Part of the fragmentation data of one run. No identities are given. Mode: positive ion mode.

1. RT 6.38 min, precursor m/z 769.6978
{184.074, 39};
{579.533, 109};
{580.537, 1000};
{597.484, 16};
{721.474, 21};
{752.548, 70};
{758.567, 133};
{759.571, 26};
{760.571, 13};
{761.574, 11}

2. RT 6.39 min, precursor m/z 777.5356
{184.073, 38};
{185.076, 6};
{478.260, 7};
{478.328, 105};
{490.298, 7};
{502.329, 135};
{503.331, 8};
{509.300, 8};
{521.299, 10};
{575.504, 58};
{576.501, 8};
{580.533, 14};
{637.427, 15};
{649.420, 61};
{649.924, 13};
{664.266, 11};
{737.440, 32};
{756.556, 7};
{758.566, 49};
{759.562, 21};
{760.560, 9};
{760.598, 5};
{761.569, 11};
{777.540, 1000}

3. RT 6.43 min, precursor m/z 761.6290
{125.000, 30};
{184.074, 1000};
{185.077, 483};
{186.078, 366};
{187.081, 53};
{758.566, 20};
{759.128, 55}

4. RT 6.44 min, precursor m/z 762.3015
{125.000, 34};
{184.073, 1000};
{185.076, 413};
{186.078, 388};
{187.082, 97};
{746.572, 51};
{747.573, 59};
{748.579, 41};
{758.566, 69};
{759.568, 81};
{760.140, 51};
{760.572, 46}

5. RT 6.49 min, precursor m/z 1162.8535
{184.073, 150};
{746.568, 43};
{747.565, 45};
{748.574, 14};
{758.564, 1000};
{759.568, 533};
{760.576, 71};
{780.545, 52};
{781.557, 57};
{782.567, 272};
{783.567, 147};
{784.579, 508};
{785.585, 211};
{786.588, 38};
{806.561, 28};
{807.568, 39};
{808.580, 344};
{809.584, 184};
{1162.845, 77}

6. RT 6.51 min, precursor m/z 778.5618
{125.002, 6};
{184.073, 162};
{327.293, 11};
{478.336, 12};
{479.335, 6};
{502.333, 9};
{503.331, 7};
{579.531, 123};
{593.545, 5};
{623.528, 6};
{635.453, 8};
{637.515, 268};
{720.550, 21};
{720.592, 16};
{746.575, 7};
{758.565, 74};
{758.592, 27};
{759.565, 18};
{772.594, 5};
{778.567, 1000}

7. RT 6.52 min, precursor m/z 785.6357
{86.098, 40};
{125.001, 90};
{166.063, 15};
{184.074, 1000};
{184.963, 53};
{185.076, 393};
{496.338, 16};
{497.344, 17};
{522.355, 17};
{523.358, 23};
{602.521, 26};
{783.066, 185}

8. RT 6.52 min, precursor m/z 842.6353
{184.074, 124};
{784.580, 1000};
{842.633, 137}

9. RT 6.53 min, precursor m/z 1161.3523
{184.074, 161};
{597.480, 36};
{719.604, 30};
{720.607, 26};
{721.493, 30};
{731.595, 33};
{731.629, 18};
{746.562, 510};
{747.487, 35};
{747.570, 51};
{753.574, 36};
{754.564, 35};
{758.564, 1000};
{759.558, 77};
{759.590, 36};
{772.587, 62};
{780.545, 489};
{781.554, 81};
{782.545, 23};
{782.570, 69};
{783.551, 18};
{784.577, 815};
{785.581, 103};
{791.570, 38};
{806.553, 230};
{806.585, 62};
{808.594, 59};
{1161.346, 303}

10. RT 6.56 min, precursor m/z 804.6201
{184.073, 517};
{185.075, 10};
{478.331, 27};
{479.339, 24};
{502.322, 15};
{503.333, 11};
{528.344, 28};
{529.350, 22};
{599.509, 19};
{602.521, 15};
{621.485, 101};
{745.475, 101};
{746.564, 777};
{758.568, 21};
{782.563, 148};
{783.569, 142};
{784.580, 1000};
{785.585, 121};
{796.585, 19}

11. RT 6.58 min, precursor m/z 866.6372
{184.074, 111};
{808.581, 1000};
{866.634, 155}

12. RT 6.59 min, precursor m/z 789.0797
{86.097, 39};
{124.998, 48};
{146.981, 45};
{184.073, 1000};
{185.076, 310};
{186.077, 359};
{187.082, 80};
{604.560, 57};
{625.532, 39};
{729.474, 173};
{730.469, 123};
{731.603, 596};
{731.642, 41};
{758.569, 276};
{759.544, 47};
{759.574, 43};
{768.555, 51};
{772.592, 112};
{773.571, 178};
{774.585, 186};
{775.575, 59};
{775.603, 73};
{776.618, 34};
{781.560, 52};
{784.576, 189};
{785.587, 248};
{786.564, 30};
{786.583, 94}

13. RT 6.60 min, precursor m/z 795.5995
{146.983, 7};
{184.073, 218};
{185.077, 30};
{186.078, 16};
{579.542, 24};
{590.526, 8};
{601.517, 14};
{612.507, 23};
{623.499, 49};
{654.552, 7};
{736.498, 26};
{747.489, 68};
{758.559, 6};
{766.571, 20};
{772.582, 10};
{782.569, 8};
{784.580, 505};
{785.586, 71};
{786.591, 50};
{787.594, 38};
{788.598, 22};
{789.591, 6};
{790.586, 6};
{795.592, 1000}

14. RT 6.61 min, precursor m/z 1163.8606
{184.071, 137};
{731.603, 87};
{732.613, 30};
{734.557, 33};
{734.590, 27};
{735.564, 14};
{742.569, 16};
{743.591, 14};
{753.587, 52};
{754.593, 18};
{758.565, 494};
{759.567, 281};
{766.559, 15};
{766.583, 15};
{767.578, 19};
{768.582, 15};
{772.607, 17};
{773.585, 14};
{784.581, 1000};
{785.586, 574};
{786.600, 65};
{796.603, 21};
{807.552, 20};
{808.583, 45};
{809.564, 31};
{809.599, 31};
{811.603, 18};
{1163.848, 249}

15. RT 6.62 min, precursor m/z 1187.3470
{184.073, 112};
{732.619, 18};
{747.477, 26};
{747.504, 33};
{754.583, 19};
{758.565, 106};
{759.573, 71};
{766.573, 104};
{772.586, 266};
{780.526, 24};
{782.574, 59};
{783.568, 17};
{784.579, 1000};
{785.585, 166};
{786.575, 17};
{786.597, 29};
{796.584, 31};
{797.585, 49};
{798.575, 26};
{806.563, 501};
{807.567, 80};
{808.586, 208};
{809.581, 69};
{810.590, 28};
{830.565, 35};
{831.554, 22};
{832.586, 17};
{1187.345, 425}

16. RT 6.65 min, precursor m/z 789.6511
{184.074, 324};
{185.076, 14};
{186.078, 19};
{606.489, 24};
{729.482, 15};
{730.483, 155};
{731.602, 1000};
{772.579, 37};
{784.580, 35}

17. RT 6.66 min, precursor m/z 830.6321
{184.074, 130};
{647.499, 44};
{771.489, 64};
{772.582, 1000};
{830.631, 145}

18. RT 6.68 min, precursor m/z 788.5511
{146.982, 43};
{184.073, 840};
{185.076, 286};
{186.077, 253};
{187.079, 52};
{605.489, 175};
{729.477, 1000};
{772.584, 146};
{773.583, 173};
{774.583, 148};
{775.582, 58};
{784.585, 121};
{785.583, 179};
{786.589, 161}

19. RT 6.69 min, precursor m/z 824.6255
{184.073, 175};
{766.570, 1000}

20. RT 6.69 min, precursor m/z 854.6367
{184.073, 128};
{796.581, 1000};
{854.628, 208}

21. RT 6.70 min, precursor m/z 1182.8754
{184.073, 369};
{731.605, 107};
{734.566, 325};
{735.574, 387};
{736.561, 143};
{742.568, 158};
{757.550, 99};
{758.540, 154};
{760.581, 126};
{762.611, 166};
{766.575, 193};
{768.574, 234};
{768.605, 109};
{769.587, 127};
{769.611, 205};
{772.575, 469};
{773.588, 377};
{784.579, 1000};
{785.585, 791};
{786.576, 215};
{792.595, 207};
{794.571, 137};
{796.590, 225};
{808.585, 249};
{809.577, 126};
{810.598, 462};
{811.592, 381};
{812.601, 143}

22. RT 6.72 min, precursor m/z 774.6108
{184.075, 881};
{185.078, 254};
{186.079, 103};
{292.302, 29};
{385.275, 1000};
{390.277, 460};
{508.282, 62};
{633.521, 320};
{756.530, 41};
{760.576, 24};
{772.088, 51};
{772.582, 33}

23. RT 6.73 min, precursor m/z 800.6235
{184.075, 240};
{185.077, 19};
{742.572, 1000};
{772.580, 33};
{773.586, 27}

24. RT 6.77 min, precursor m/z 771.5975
{125.001, 7};
{146.982, 9};
{184.073, 246};
{185.077, 51};
{186.078, 37};
{504.341, 11};
{577.517, 23};
{599.499, 49};
{723.489, 66};
{724.494, 8};
{760.580, 441};
{761.585, 74};
{762.580, 37};
{763.590, 30};
{764.590, 16};
{765.600, 7};
{771.596, 1000}

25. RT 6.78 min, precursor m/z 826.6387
{184.073, 144};
{768.587, 1000};
{826.639, 215}

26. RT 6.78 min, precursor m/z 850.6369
{184.074, 173};
{761.592, 19};
{763.586, 14};
{763.622, 11};
{792.581, 1000}

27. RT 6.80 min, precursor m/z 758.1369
{86.098, 14};
{125.000, 26};
{184.074, 1000};
{185.076, 46};
{739.613, 15};
{740.611, 12}

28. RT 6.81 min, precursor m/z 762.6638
{86.098, 31};
{125.000, 67};
{184.073, 1000};
{185.076, 575};
{186.078, 319};
{497.342, 23};
{498.344, 19};
{579.522, 17};
{760.139, 140}

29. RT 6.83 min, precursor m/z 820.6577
{184.074, 260};
{185.077, 39};
{186.079, 16};
{761.583, 131};
{762.589, 1000}

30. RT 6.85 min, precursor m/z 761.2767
{86.098, 38};
{125.001, 85};
{166.063, 14};
{184.073, 1000};
{184.963, 15};
{185.076, 307};
{496.337, 26};
{497.342, 22};
{505.347, 11};
{578.522, 15};
{758.144, 14};
{759.142, 107}

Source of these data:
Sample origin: Homo sapiens
This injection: clinical group: bipolar disorder (type I); method: positive mode QTOF; material: fasted plasma
Data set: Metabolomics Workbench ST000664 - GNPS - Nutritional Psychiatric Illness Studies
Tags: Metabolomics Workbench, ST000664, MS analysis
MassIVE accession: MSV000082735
